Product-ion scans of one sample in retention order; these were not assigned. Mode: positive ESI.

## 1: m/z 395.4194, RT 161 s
372.081|1000,
140.142|644,
393.205|605,
315.102|543,
338.070|504,
135.086|465,
200.078|450,
221.159|434,
225.014|434,
293.961|434,
244.019|426,
282.292|426,
230.920|395,
162.054|380

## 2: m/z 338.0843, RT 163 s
257.974|1000,
275.991|747,
143.076|722,
152.043|696,
199.130|696,
336.218|696,
84.963|684,
306.134|658,
290.141|646,
204.160|633,
68.888|608,
269.001|608,
117.075|595,
131.970|595

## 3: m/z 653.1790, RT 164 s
338.077|1000,
340.074|413,
339.081|202,
341.072|56

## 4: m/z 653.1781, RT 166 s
338.077|1000,
339.076|222,
340.071|211,
276.133|102,
311.105|101,
336.070|101,
207.064|92,
335.149|92,
446.076|85,
309.080|83,
385.145|83,
528.099|83,
337.163|81,
322.213|78

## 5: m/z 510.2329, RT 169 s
508.205|1000,
372.081|73,
507.193|61,
354.077|43,
493.145|42

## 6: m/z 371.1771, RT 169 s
175.054|1000,
295.122|914,
199.959|857,
293.103|828,
300.144|800,
304.049|786,
369.154|786,
123.077|771,
134.982|771,
137.043|771,
145.063|757,
224.098|743,
255.083|743,
287.159|743

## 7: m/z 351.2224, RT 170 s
349.191|1000,
294.067|688,
335.095|598,
245.052|572,
275.043|554,
154.059|536,
220.141|536,
319.138|527,
307.162|518,
91.072|500,
193.025|500,
187.091|482,
243.105|482,
135.079|473

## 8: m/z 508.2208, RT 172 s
506.188|1000,
372.080|879,
432.084|561,
354.070|374,
283.175|360,
282.070|346,
433.083|327,
500.209|309,
505.248|290,
374.079|285,
123.073|276,
349.123|262,
492.055|262,
50.052|257

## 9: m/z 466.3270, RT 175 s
412.288|1000,
430.292|745,
464.180|522,
413.291|450,
431.300|351,
209.131|252,
227.175|246,
225.165|222,
395.167|210,
448.299|210,
448.231|189,
232.173|180,
255.201|180,
438.203|177

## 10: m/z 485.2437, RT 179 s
438.201|1000,
183.024|992,
219.133|832,
436.188|779,
200.044|702,
350.892|649,
172.052|641,
468.214|634,
470.224|573,
157.120|557,
218.059|511,
338.116|489,
347.016|466,
312.100|450

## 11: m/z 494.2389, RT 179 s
492.213|1000

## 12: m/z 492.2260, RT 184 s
458.229|1000,
440.213|745,
490.207|598,
460.223|573,
490.248|480,
429.241|439,
314.095|436

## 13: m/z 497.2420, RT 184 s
494.222|1000,
495.226|581

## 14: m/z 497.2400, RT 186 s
494.219|1000,
495.219|666

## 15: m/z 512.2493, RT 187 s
510.222|1000,
509.188|112,
351.255|93,
492.210|89,
199.911|85,
295.073|85,
256.234|81,
310.189|79,
411.216|78,
137.096|74,
152.123|73,
336.089|73,
186.028|70,
198.061|68

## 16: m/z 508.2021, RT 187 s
506.232|1000,
438.197|991,
474.231|885,
505.330|761,
221.152|717,
490.181|664,
155.011|637,
273.169|558,
295.134|549,
492.241|549,
166.055|522,
446.845|513,
219.053|504,
212.030|496

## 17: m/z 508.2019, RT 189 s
508.194|1000,
506.245|456,
476.221|431,
474.224|383,
182.084|355,
202.042|314,
475.235|311,
185.024|302,
339.149|270,
505.328|258,
438.220|254,
470.219|250,
200.046|234,
288.766|226

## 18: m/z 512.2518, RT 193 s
510.223|1000,
509.227|221,
509.729|182,
494.228|156,
351.249|152,
510.726|141,
495.231|105,
510.291|100,
368.085|87,
440.211|73,
496.227|68,
397.197|67,
476.259|67,
295.191|66

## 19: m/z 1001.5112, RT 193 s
512.237|1000,
514.236|339,
513.239|229,
515.238|89

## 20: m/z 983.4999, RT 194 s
494.227|1000,
512.236|550,
492.211|528,
496.226|362,
497.229|218,
495.231|205,
493.215|183,
514.236|148,
513.239|106,
278.207|56,
515.235|53,
490.269|50,
510.222|41

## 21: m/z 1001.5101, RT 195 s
512.238|1000,
513.237|391,
514.235|305,
510.222|110,
515.238|108,
529.311|62,
511.229|58,
516.241|53,
1001.513|49,
543.301|48,
508.212|44,
745.431|43,
810.851|41

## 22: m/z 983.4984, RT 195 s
492.213|1000,
512.238|584,
494.216|424,
495.221|417,
513.240|361,
493.219|341,
514.232|210,
508.690|114,
511.227|114,
515.226|114,
414.877|87,
372.050|85,
470.259|85,
479.271|85

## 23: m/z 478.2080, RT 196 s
202.062|1000,
476.269|739,
431.178|550,
425.212|541,
239.107|504,
338.087|487,
410.189|487,
175.149|478,
258.226|478,
350.122|469,
238.102|450,
377.834|450,
179.140|432,
207.162|432

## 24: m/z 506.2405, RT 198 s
278.208|1000,
488.222|773,
436.185|762,
145.061|716,
474.208|705,
391.209|682,
405.122|682,
472.164|682,
322.942|648,
168.067|636,
474.263|636,
147.042|625,
281.152|625,
353.260|614

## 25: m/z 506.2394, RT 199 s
164.069|1000,
486.218|911,
504.242|900,
278.153|878,
200.044|833,
490.776|722,
503.283|722,
131.091|711,
314.102|655,
424.177|655,
475.204|633,
95.082|622,
147.045|622,
219.144|622

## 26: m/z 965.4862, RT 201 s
494.227|1000,
495.228|382,
496.225|303,
492.211|214,
497.228|59,
493.213|49

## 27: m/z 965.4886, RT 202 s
494.227|1000,
496.224|355,
495.229|227,
492.212|225,
493.218|63,
497.227|63

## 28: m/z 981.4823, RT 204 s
494.227|1000,
512.230|765,
510.218|630,
496.224|534,
495.231|287,
511.224|272,
508.206|231,
508.239|226,
508.281|163,
506.226|101,
509.215|90,
514.233|88,
278.209|86,
497.227|83

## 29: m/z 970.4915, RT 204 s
494.229|1000,
496.226|809,
495.231|401,
497.227|258,
498.229|41

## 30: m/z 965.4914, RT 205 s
494.228|1000,
496.226|247,
495.231|186,
497.227|58

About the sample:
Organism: Cyanobacteria
Mass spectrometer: maXis
Preparation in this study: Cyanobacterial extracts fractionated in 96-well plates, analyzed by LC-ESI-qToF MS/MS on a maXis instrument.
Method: LC-ESI-qToF MS/MS, maXis
Title: Cyanobacteria
Accession: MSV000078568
